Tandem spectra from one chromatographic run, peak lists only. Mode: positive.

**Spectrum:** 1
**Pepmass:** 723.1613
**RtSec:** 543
89.0636|64
115.0777|82
117.0941|195
133.0902|119
157.1260|66
175.1370|150
233.1770|72
663.4420|62
663.7801|72
668.7726|61
720.4789|145
720.9925|97
721.1039|70
721.4922|1000

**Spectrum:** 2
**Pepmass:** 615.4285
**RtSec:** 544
87.0478|578
115.0784|421
117.0945|1000
133.0893|583
175.1350|478
223.0651|424
355.0702|627
356.0706|841
357.0706|648
389.2499|574
393.2106|585
447.2890|590
451.2522|551
505.3349|452

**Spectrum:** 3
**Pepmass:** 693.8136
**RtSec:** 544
87.0480|452
89.0639|322
115.0789|518
117.0944|1000
133.0892|914
157.1246|333
175.1361|828
177.1159|337
233.1775|407
389.2510|530
447.2921|648
505.3332|422
634.0914|384
634.4263|410

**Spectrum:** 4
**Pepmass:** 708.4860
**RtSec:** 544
87.0485|137
99.0843|125
115.0780|177
117.0947|338
133.0889|141
144.0793|116
157.1264|153
175.1352|166
648.7665|255
649.1032|161
670.9575|163
705.4653|132
706.4675|1000
706.9712|842

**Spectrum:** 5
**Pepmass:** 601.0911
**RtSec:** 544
87.0486|619
89.0624|401
115.0786|474
117.0939|1000
133.0882|462
157.1239|376
175.1357|542
349.1847|386
389.2500|507
407.2255|375
447.2939|557
505.3365|444
523.3085|514
581.3566|364

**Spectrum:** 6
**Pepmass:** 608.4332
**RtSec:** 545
117.0940|562
133.0894|348
175.1357|475
223.0655|488
285.0106|353
349.1824|380
355.0721|958
389.2516|429
447.2892|560
505.3296|522
605.3881|1000
605.7216|893
606.0602|478
606.3903|629

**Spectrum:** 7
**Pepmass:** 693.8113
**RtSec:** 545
87.0479|509
89.0637|574
99.0838|500
115.0777|597
117.0939|1000
133.0889|848
157.1254|394
175.1353|720
177.1149|428
233.1769|381
389.2499|588
447.2883|381
634.0932|355
634.4258|408

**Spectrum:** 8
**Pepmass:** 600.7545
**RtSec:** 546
87.0489|503
99.0833|473
115.0784|529
117.0947|1000
133.0884|617
157.1269|470
175.1345|660
349.1851|634
389.2526|820
407.2255|657
447.2946|731
465.2676|650
505.3355|559
581.3455|565

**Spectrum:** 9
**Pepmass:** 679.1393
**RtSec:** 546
87.0472|550
89.0632|355
99.0842|600
108.0898|394
115.0779|665
117.0944|1000
133.0891|811
157.1248|495
175.1351|952
177.1157|489
233.1777|349
447.2903|282
676.0937|352
676.4263|240

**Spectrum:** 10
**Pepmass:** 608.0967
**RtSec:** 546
117.0943|588
133.0874|488
175.1360|563
177.1149|359
355.0728|471
389.2505|776
407.2266|351
447.2885|623
505.3330|508
563.3721|396
605.3893|1000
605.7231|883
606.0591|473
606.3884|560

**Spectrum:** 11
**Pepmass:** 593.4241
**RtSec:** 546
87.0484|364
99.0849|370
117.0941|732
133.0891|479
157.1252|398
175.1361|542
301.1571|701
302.1607|777
389.2516|625
447.2958|862
505.3343|380
590.7148|1000
591.0508|925
591.3836|799

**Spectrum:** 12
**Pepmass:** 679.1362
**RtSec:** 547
87.0476|481
89.0637|257
99.0835|296
108.0896|339
115.0790|364
117.0942|1000
133.0878|508
144.0806|265
157.1254|404
175.1355|626
177.1146|384
233.1761|363
447.2893|264
676.4291|299

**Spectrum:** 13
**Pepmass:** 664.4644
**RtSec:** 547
87.0487|522
89.0641|438
99.0838|469
115.0793|562
117.0947|1000
133.0890|956
157.1244|457
175.1364|698
177.1155|562
393.2101|359
435.2597|324
447.2907|417
661.4172|506
661.7482|474

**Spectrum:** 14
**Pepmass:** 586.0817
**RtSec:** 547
87.0480|91
115.0792|85
117.0948|230
133.0880|95
175.1348|127
299.1388|127
301.1557|1000
302.1599|132
363.1998|95
389.2524|112
421.2413|96
447.2914|114
479.2839|119
537.3237|108

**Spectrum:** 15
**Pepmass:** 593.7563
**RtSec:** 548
117.0943|950
133.0886|442
301.1548|788
302.1574|751
363.2017|514
371.2440|427
389.2516|723
425.2608|399
447.2912|813
454.2857|481
505.3311|438
590.7133|718
591.0498|1000
591.3817|580

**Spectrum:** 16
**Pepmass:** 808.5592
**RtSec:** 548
99.0847|373
108.0886|352
115.0783|382
117.0943|1000
157.1241|401
175.1347|757
186.1269|291
389.2494|323
447.2900|423
505.3395|524
728.5023|362
756.8295|552
757.1589|654
757.5007|439

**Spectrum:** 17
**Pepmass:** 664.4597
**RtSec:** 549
87.0484|684
89.0639|647
99.0851|412
115.0797|481
117.0939|1000
133.0890|755
157.1252|669
175.1365|745
177.1177|525
447.2934|536
481.2639|386
661.4197|470
661.7502|376
662.4274|437

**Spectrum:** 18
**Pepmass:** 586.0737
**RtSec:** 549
99.0836|215
115.0790|196
117.0944|400
133.0891|289
175.1358|302
299.1393|188
301.1559|1000
363.2007|239
389.2527|479
447.2934|293
479.2812|217
505.3361|242
537.3244|316
584.3795|442

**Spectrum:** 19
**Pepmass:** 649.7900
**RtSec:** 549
87.0481|510
99.0843|357
115.0789|528
117.0941|1000
133.0890|751
157.1245|320
175.1357|842
177.1140|334
349.1844|279
389.2526|407
447.2913|380
505.3389|288
646.7396|417
647.0757|281

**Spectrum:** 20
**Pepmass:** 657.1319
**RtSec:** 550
115.0787|101
117.0945|285
133.0903|160
157.1242|95
175.1349|137
177.1150|92
233.1759|112
447.2904|106
654.0894|1000
654.1726|123
654.4229|991
654.7572|575
655.0949|272
655.4255|156

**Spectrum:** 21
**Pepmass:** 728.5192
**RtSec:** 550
99.0841|273
108.0900|362
115.0790|452
117.0942|1000
157.1254|409
175.1354|631
186.1277|333
233.1779|488
389.2521|674
447.2933|725
505.3364|683
563.3798|517
621.4185|417
679.4619|403

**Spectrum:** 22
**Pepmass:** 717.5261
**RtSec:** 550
117.0944|782
157.1065|261
157.1257|341
175.1361|650
233.1767|403
313.1993|360
331.2110|385
389.2521|821
447.2947|1000
448.2977|311
505.3364|872
563.3763|636
621.4190|581
679.4584|446

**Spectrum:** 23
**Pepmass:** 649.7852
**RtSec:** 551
87.0482|549
89.0638|484
99.0838|374
115.0781|351
117.0950|963
133.0901|1000
157.1244|546
175.1357|987
233.1791|403
389.2521|603
437.2385|400
447.2921|640
495.2784|444
625.3755|372

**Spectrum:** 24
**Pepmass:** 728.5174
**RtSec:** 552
99.0846|390
115.0798|349
117.0943|1000
157.1248|391
175.1356|932
233.1767|456
313.2010|322
331.2109|301
389.2521|768
447.2935|758
505.3349|876
563.3773|648
621.4185|506
679.4583|428

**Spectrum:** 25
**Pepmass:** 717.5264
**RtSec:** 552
117.0944|842
157.1062|295
157.1244|255
175.1355|681
186.1267|274
233.1767|309
331.2115|354
389.2519|875
447.2927|1000
448.2987|262
505.3349|887
563.3773|697
621.4187|561
679.4606|472

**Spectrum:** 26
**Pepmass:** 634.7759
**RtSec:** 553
87.0484|509
99.0840|503
115.0780|605
117.0935|1000
133.0883|458
175.1356|718
177.1143|398
389.2503|452
447.2943|491
567.3397|416
631.9056|711
632.1588|954
632.4104|949
632.6590|430

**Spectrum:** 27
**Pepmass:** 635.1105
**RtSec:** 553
87.0476|639
99.0836|707
115.0790|756
117.0940|980
133.0885|727
157.1247|522
175.1366|734
447.2924|661
505.3262|537
567.3341|583
625.3763|531
631.9055|535
632.1599|1000
632.4084|706

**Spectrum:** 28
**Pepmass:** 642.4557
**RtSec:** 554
87.0484|273
117.0940|783
175.1353|457
331.2093|282
389.2532|451
393.2116|396
440.2718|300
447.2920|564
505.3376|437
563.3774|361
621.4218|318
639.4111|1000
639.7485|856
640.0834|660

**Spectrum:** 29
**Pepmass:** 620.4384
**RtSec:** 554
87.0480|412
89.0643|391
99.0831|338
115.0784|626
117.0945|1000
133.0894|514
157.1252|510
175.1360|791
349.1875|348
389.2542|483
407.2274|422
447.2902|473
505.3365|418
540.0055|663

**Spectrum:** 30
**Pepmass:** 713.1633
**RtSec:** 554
99.0840|461
115.0780|505
117.0940|1000
133.0886|414
157.1256|557
175.1350|734
233.1783|410
313.2019|308
389.2515|698
447.2926|943
505.3336|990
563.3789|752
621.4172|498
679.4635|547

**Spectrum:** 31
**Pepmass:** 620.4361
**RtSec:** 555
87.0483|566
99.0846|428
115.0785|503
117.0945|1000
133.0889|693
175.1365|701
349.1849|452
389.2526|475
407.2284|419
447.2956|642
465.2672|437
523.3099|476
540.0072|734
581.3521|405

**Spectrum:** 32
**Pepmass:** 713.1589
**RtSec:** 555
99.0840|299
115.0790|486
117.0942|1000
133.0898|315
157.1255|338
175.1367|705
233.1765|311
331.2108|271
389.2511|564
447.2919|771
505.3362|657
563.3755|368
621.4204|443
679.4641|418

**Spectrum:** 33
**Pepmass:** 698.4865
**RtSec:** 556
87.0490|489
89.0647|425
99.0841|547
115.0800|506
117.0950|1000
133.0895|780
157.1254|483
175.1362|476
177.1156|549
233.1776|522
695.4529|538
695.9700|361
696.2249|481
696.4675|527

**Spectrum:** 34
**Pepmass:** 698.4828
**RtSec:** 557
87.0480|707
89.0636|449
99.0839|604
115.0785|560
117.0949|834
133.0898|1000
157.1251|643
175.1346|625
177.1149|594
233.1777|490
644.0888|363
695.4431|371
696.2215|501
696.4664|602

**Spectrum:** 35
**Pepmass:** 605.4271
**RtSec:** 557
87.0483|530
89.0630|379
108.0896|608
115.0787|528
117.0943|1000
133.0893|517
157.1251|401
175.1354|709
363.2011|463
389.2528|478
447.2924|570
479.2838|571
537.3247|633
595.3665|448

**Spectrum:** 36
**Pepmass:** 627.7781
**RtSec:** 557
117.0941|957
133.0902|416
175.1367|696
349.1865|574
389.2505|848
407.2283|359
418.2566|450
447.2883|1000
505.3300|666
563.3771|434
621.4201|463
624.7393|836
625.0707|873
625.4088|542

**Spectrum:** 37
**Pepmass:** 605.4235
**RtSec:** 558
87.0472|408
115.0788|592
117.0947|1000
133.0896|512
157.1262|507
175.1357|663
363.2035|447
389.2514|615
421.2420|580
447.2940|819
479.2837|607
505.3348|640
537.3253|604
595.3666|625

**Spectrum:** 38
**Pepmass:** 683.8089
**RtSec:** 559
87.0483|357
89.0639|312
99.0849|413
115.0784|469
117.0944|1000
133.0895|609
157.1266|255
175.1362|464
177.1147|413
233.1773|237
447.2901|439
505.3319|219
680.7602|218
681.4393|374

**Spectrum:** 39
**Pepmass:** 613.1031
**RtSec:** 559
87.0488|464
115.0782|345
117.0943|622
157.1242|341
175.1356|348
331.2112|378
363.2016|382
389.2516|874
447.2964|824
505.3390|586
610.0636|748
610.1469|542
610.3941|1000
610.7331|460

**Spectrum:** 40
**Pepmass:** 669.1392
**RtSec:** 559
87.0485|521
99.0845|571
115.0790|705
117.0944|1000
133.0897|856
157.1264|470
175.1358|934
177.1151|596
233.1779|406
405.2478|411
435.2589|365
447.2906|382
505.3273|406
666.4229|407

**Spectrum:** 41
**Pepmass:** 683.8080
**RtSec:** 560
87.0473|498
89.0638|378
99.0842|566
117.0941|1000
133.0899|723
157.1254|408
175.1356|859
177.1141|341
233.1773|404
389.2512|326
447.2907|380
505.3316|348
563.3785|372
667.4221|307

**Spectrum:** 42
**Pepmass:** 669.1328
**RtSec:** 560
87.0480|710
89.0642|515
99.0838|421
115.0798|684
117.0940|1000
133.0893|895
157.1259|628
175.1362|665
177.1137|445
233.1763|381
389.2551|440
447.2911|422
505.3285|419
666.4250|385

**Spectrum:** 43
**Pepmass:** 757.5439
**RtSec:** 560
115.0786|428
117.0944|1000
133.0888|341
157.1250|550
175.1356|972
233.1771|424
389.2518|477
447.2902|589
505.3349|579
563.3781|449
621.4189|457
698.1279|427
698.4586|680
698.7948|436

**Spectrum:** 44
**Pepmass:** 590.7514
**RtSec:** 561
87.0483|558
99.0835|511
115.0788|496
117.0943|1000
175.1349|820
377.2152|489
389.2509|783
435.2594|683
447.2927|719
493.2974|465
505.3328|629
551.3402|530
587.8784|485
588.1304|463

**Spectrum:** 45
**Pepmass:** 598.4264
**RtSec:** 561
117.0945|1000
133.0899|449
175.1349|773
319.1739|541
389.2506|919
390.2577|401
403.2496|442
435.2597|443
447.2924|947
461.2910|486
505.3350|457
595.3874|811
595.7201|682
596.0570|440

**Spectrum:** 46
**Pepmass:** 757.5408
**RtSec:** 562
115.0790|424
117.0943|1000
157.1252|491
175.1357|790
233.1775|378
389.2528|687
447.2924|704
505.3348|666
563.3754|665
621.4206|501
679.4626|524
698.1298|382
698.4631|446
737.5026|344

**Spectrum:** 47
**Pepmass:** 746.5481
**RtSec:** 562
117.0941|825
157.1245|316
175.1356|733
186.1267|285
233.1766|353
331.2107|336
389.2519|838
447.2941|1000
505.3362|928
563.3765|791
621.4189|677
679.4614|518
737.5025|443
744.8467|568

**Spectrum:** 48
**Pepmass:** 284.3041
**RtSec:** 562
70.0710|493
83.0893|308
84.0840|804
97.1060|356
266.2886|1000
267.2874|242

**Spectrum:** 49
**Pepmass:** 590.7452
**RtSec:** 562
87.0473|403
99.0837|392
108.0899|358
117.0942|1000
157.1256|474
175.1361|629
233.1751|372
331.2090|300
371.2431|306
389.2502|886
447.2941|747
505.3307|641
563.3751|428
588.3824|446

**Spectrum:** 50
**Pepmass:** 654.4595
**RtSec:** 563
87.0473|320
89.0641|493
99.0837|570
108.0888|286
115.0788|534
117.0941|1000
133.0893|670
157.1252|304
175.1358|503
177.1164|319
233.1774|334
393.2128|359
447.2939|299
505.3331|281

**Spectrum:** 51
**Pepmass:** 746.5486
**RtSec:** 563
117.0943|785
157.1073|266
157.1251|269
175.1362|542
233.1770|290
331.2109|329
389.2523|840
447.2945|1000
505.3351|899
563.3777|700
621.4202|706
679.4612|528
737.5042|420
744.8468|346

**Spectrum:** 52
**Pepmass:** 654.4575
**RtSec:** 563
87.0485|421
99.0840|417
115.0795|384
117.0946|1000
133.0887|518
157.1257|402
175.1357|662
233.1775|364
389.2516|458
393.2120|495
447.2957|371
509.2955|373
567.3401|385
625.3796|395

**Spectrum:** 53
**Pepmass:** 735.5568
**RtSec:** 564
87.0478|63
99.0839|49
108.0898|98
115.0791|78
117.0944|153
157.1252|77
175.1360|111
233.1771|60
732.1512|626
732.4861|1000
732.8203|650
733.1553|327
733.4882|117
733.8210|45

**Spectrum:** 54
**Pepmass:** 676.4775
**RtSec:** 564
117.0945|873
133.0893|505
175.1358|650
389.2530|542
433.2633|513
447.2936|1000
505.3354|618
563.3761|500
654.1016|813
654.4403|831
654.7699|499
673.4393|739
673.7682|557
674.1077|581

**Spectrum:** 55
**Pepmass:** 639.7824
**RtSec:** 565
87.0471|442
99.0845|428
108.0901|436
115.0784|548
117.0943|1000
133.0887|644
157.1250|457
175.1359|663
389.2500|433
407.2247|421
447.2948|574
465.2674|383
523.3058|376
637.6846|452

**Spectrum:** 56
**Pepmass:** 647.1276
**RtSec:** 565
87.0483|378
115.0786|325
117.0937|755
133.0890|614
157.1262|360
175.1357|561
233.1769|346
389.2495|644
447.2896|683
505.3320|444
563.3716|368
644.0845|892
644.4215|1000
644.7527|783

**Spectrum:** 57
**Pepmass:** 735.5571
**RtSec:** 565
87.0481|33
99.0847|21
108.0894|43
115.0782|32
117.0942|72
157.1248|33
175.1356|55
233.1773|29
732.1507|594
732.4852|1000
732.8190|632
733.1536|334
733.4884|137
733.8213|52

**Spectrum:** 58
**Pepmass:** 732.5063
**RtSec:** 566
87.0483|407
99.0839|496
108.0891|678
115.0781|581
117.0945|1000
133.0892|339
137.1104|242
157.1246|575
175.1353|753
233.1772|400
678.1096|220
678.4439|200
729.0024|363
729.4936|421

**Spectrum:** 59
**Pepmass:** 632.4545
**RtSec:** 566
87.0477|221
89.0637|236
115.0784|204
117.0938|508
133.0884|338
157.1238|185
175.1360|344
177.1158|197
233.1785|207
447.2926|267
629.4096|1000
629.7454|951
630.0789|679
630.4114|278

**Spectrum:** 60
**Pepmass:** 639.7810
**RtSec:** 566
87.0483|337
99.0841|315
115.0786|489
117.0941|1000
133.0903|432
157.1261|422
175.1358|619
389.2521|500
447.2949|495
465.2692|380
505.3373|380
523.3104|383
563.3802|348
581.3518|417

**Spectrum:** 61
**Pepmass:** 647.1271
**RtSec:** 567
115.0788|384
117.0948|925
133.0898|476
175.1363|576
349.1855|523
389.2451|771
447.2889|1000
505.3306|793
563.3729|635
621.4161|452
639.3918|442
644.0865|562
644.4225|620
644.7556|685

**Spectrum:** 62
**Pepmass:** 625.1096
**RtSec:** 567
87.0484|103
99.0840|102
108.0890|112
117.0944|194
133.0884|101
157.1257|142
175.1357|211
233.1779|98
389.2528|103
447.2975|134
537.3238|120
563.3762|100
622.0304|1000
623.0337|181

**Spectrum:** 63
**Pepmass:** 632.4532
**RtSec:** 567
87.0481|364
115.0787|371
117.0943|665
157.1263|340
175.1365|637
363.2000|379
389.2524|567
447.2947|644
454.2836|360
505.3352|416
563.3793|346
629.4100|1000
629.7421|892
630.0775|587

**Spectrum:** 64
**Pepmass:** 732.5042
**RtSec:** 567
87.0483|429
89.0633|239
99.0841|363
108.0891|447
115.0783|485
117.0950|1000
133.0897|477
157.1265|433
175.1358|784
233.1765|404
447.2914|297
678.1084|332
729.0026|547
729.4960|336

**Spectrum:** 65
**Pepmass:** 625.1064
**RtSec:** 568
87.0472|145
99.0840|127
115.0791|141
117.0947|304
133.0893|131
157.1259|125
175.1360|194
389.2520|143
421.2414|156
447.2960|159
505.3365|136
595.3676|127
622.0306|1000
623.0332|192

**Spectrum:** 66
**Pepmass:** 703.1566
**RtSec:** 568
87.0478|399
89.0638|386
99.0846|324
115.0782|531
117.0947|1000
133.0882|743
157.1257|508
175.1357|835
177.1152|363
184.0773|754
233.1770|392
389.2512|286
648.7607|274
695.4544|277

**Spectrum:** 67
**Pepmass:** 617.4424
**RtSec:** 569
115.0786|409
117.0946|821
133.0893|355
175.1348|488
313.2012|356
377.2164|315
389.2550|583
403.2513|312
432.2683|314
447.2945|480
614.7343|999
615.0679|1000
615.4037|555
615.7410|358

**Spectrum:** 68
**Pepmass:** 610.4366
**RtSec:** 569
87.0482|629
99.0835|496
108.0895|671
115.0786|616
117.0949|1000
157.1258|764
175.1356|765
377.2190|658
389.2509|500
435.2595|559
447.2936|655
493.3009|603
505.3412|432
563.3788|434

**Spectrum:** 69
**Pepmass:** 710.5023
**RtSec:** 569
115.0788|255
117.0943|496
133.0895|454
157.1261|255
175.1359|334
654.1021|351
654.4331|343
688.1249|284
688.4602|307
707.2275|334
707.4639|1000
707.7961|671
708.1285|626
708.4675|380

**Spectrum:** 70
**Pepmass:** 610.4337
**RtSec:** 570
87.0486|543
108.0891|467
115.0793|476
117.0941|1000
133.0891|468
157.1254|436
175.1361|650
377.2152|485
389.2500|525
435.2565|438
447.2941|721
493.2995|444
505.3368|462
563.3760|463

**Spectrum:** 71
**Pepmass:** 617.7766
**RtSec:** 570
117.0941|1000
133.0887|378
175.1357|679
313.2004|381
331.2092|397
377.2150|368
389.2514|976
403.2521|499
432.2700|418
447.2957|921
505.3340|517
519.3366|383
614.7340|639
615.0677|638

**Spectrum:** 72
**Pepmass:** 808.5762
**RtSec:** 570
117.0950|1000
157.1238|472
175.1355|719
233.1770|451
375.2354|381
389.2533|529
447.2925|547
491.3222|453
505.3358|604
549.3609|467
563.3737|502
607.4031|373
621.4187|399
679.4589|387

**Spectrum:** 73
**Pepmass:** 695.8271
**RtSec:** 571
87.0479|241
99.0841|267
115.0784|258
117.0941|717
133.0894|387
175.1352|478
177.1156|304
447.2923|245
639.4272|359
639.7656|275
692.7859|818
693.1177|1000
693.4516|882
693.7842|386

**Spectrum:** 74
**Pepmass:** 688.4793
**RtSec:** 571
87.0479|460
89.0638|401
99.0849|545
115.0787|772
117.0947|1000
133.0888|678
157.1250|386
175.1353|618
177.1160|291
233.1782|452
393.2117|304
447.2936|295
684.9649|313
685.4659|543

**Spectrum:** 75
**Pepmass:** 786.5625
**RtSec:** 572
117.0942|1000
157.1258|505
175.1355|790
186.1260|335
233.1765|358
389.2522|559
447.2935|758
505.3358|718
563.3779|552
621.4182|594
679.4617|472
732.1553|368
732.4861|333
737.5046|327

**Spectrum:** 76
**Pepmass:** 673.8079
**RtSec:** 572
87.0476|396
99.0839|403
108.0894|416
115.0784|445
117.0947|1000
133.0893|547
157.1252|438
175.1355|922
177.1144|353
233.1761|462
405.2489|338
493.2986|347
671.9329|633
672.1858|805

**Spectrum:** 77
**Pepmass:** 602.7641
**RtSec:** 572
99.0853|459
117.0948|1000
175.1356|925
389.2516|989
391.2314|497
410.2602|593
439.2800|454
447.2918|986
449.2743|447
468.3019|440
505.3339|568
600.0612|574
600.3948|665
600.7284|449

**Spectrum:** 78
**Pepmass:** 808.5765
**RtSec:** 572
117.0943|1000
157.1251|624
175.1359|643
389.2514|425
447.2929|508
505.3382|562
563.3763|478
751.5041|517
751.8361|600
752.1708|503
804.8534|397
805.1913|878
805.5276|623
805.8561|468

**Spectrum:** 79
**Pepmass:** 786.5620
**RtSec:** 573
115.0791|301
117.0943|1000
157.1081|302
157.1248|308
175.1354|632
186.1259|339
233.1773|348
389.2522|634
447.2939|804
505.3347|909
563.3766|676
621.4174|728
679.4601|543
737.5031|458

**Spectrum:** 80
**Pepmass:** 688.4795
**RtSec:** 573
87.0479|392
99.0841|599
115.0798|536
117.0944|1000
133.0890|608
157.1263|478
175.1367|603
233.1776|414
389.2500|408
447.2896|536
505.3363|459
669.4062|399
685.2122|412
685.4627|597

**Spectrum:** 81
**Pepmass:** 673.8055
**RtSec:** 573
87.0482|493
99.0835|481
115.0793|592
117.0951|1000
133.0905|481
157.1254|413
175.1361|820
233.1770|426
447.2907|530
451.2539|371
505.3338|422
563.3743|388
671.9327|518
672.1881|688

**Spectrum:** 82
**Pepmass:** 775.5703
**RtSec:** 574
117.0944|807
157.1074|300
157.1249|365
175.1358|664
186.1268|371
233.1777|390
331.2111|299
389.2525|929
447.2940|1000
505.3366|959
563.3779|888
621.4191|792
679.4613|628
737.5029|473

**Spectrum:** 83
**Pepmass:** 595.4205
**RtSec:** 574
87.0478|473
99.0834|425
108.0894|492
115.0798|377
117.0944|935
157.1251|547
175.1365|839
233.1772|383
389.2520|1000
391.2322|458
447.2943|827
449.2751|419
505.3394|652
563.3769|461

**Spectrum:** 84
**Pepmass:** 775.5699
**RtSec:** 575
117.0946|728
157.1072|289
175.1359|551
186.1272|279
233.1773|321
313.2022|274
331.2110|297
389.2527|811
447.2940|1000
505.3365|841
563.3774|706
621.4193|680
679.4607|595
737.5034|468

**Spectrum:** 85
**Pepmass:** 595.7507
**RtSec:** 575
87.0481|525
115.0791|396
117.0945|1000
157.1254|381
175.1346|489
233.1780|328
333.1890|317
389.2517|813
391.2311|313
447.2926|713
449.2771|317
505.3368|648
507.3187|335
563.3768|527

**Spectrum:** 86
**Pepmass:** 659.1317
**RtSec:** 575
87.0482|426
99.0838|390
108.0887|314
115.0788|414
117.0942|1000
133.0891|464
157.1258|421
175.1357|678
233.1774|408
349.1845|305
447.2947|341
465.2685|336
505.3359|350
639.3936|325

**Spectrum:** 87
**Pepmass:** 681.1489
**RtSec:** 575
117.0941|1000
175.1358|714
389.2516|736
393.2133|555
411.2478|517
440.2688|474
447.2929|824
505.3319|598
563.3750|562
621.4191|469
678.1077|602
678.4456|706
678.7739|478
679.4561|504

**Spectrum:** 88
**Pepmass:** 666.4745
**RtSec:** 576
115.0795|409
117.0948|950
133.0882|479
157.1252|392
175.1361|544
349.1860|399
389.2489|799
447.2897|706
476.3000|396
505.3301|704
563.3702|480
663.4318|1000
663.7674|657
664.1039|631

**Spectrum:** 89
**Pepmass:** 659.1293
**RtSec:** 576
87.0482|450
99.0842|357
115.0789|386
117.0945|1000
133.0894|480
157.1248|323
175.1358|589
349.1860|308
389.2523|363
407.2264|332
447.2948|462
505.3358|366
523.3099|336
581.3524|338

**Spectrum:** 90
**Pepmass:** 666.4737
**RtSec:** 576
117.0940|969
175.1357|623
233.1776|393
349.1844|545
389.2471|834
418.2568|398
447.2892|1000
476.2983|503
505.3292|653
563.3714|571
621.4194|442
663.4323|740
663.7681|712
664.1024|524

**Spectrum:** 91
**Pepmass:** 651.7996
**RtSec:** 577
115.0785|427
117.0945|749
133.0894|493
175.1351|646
389.2515|328
396.2423|412
447.2937|630
483.3062|343
648.7569|1000
649.0923|962
649.4275|854
649.7618|365
649.9194|553
650.1711|912

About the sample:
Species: Mus musculus
Instrument: impact
Health: healthy
Time: day 35 post-infection
Method: LC-MS C18 positive ESI, maXis Impact
Treatment: uninfected control
Extract: 50% methanol
Material: feces
Infection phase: post
Latitude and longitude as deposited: 32.84 N, 117.26 W
Tags: Chagas, fecal, Trypanosoma cruzi
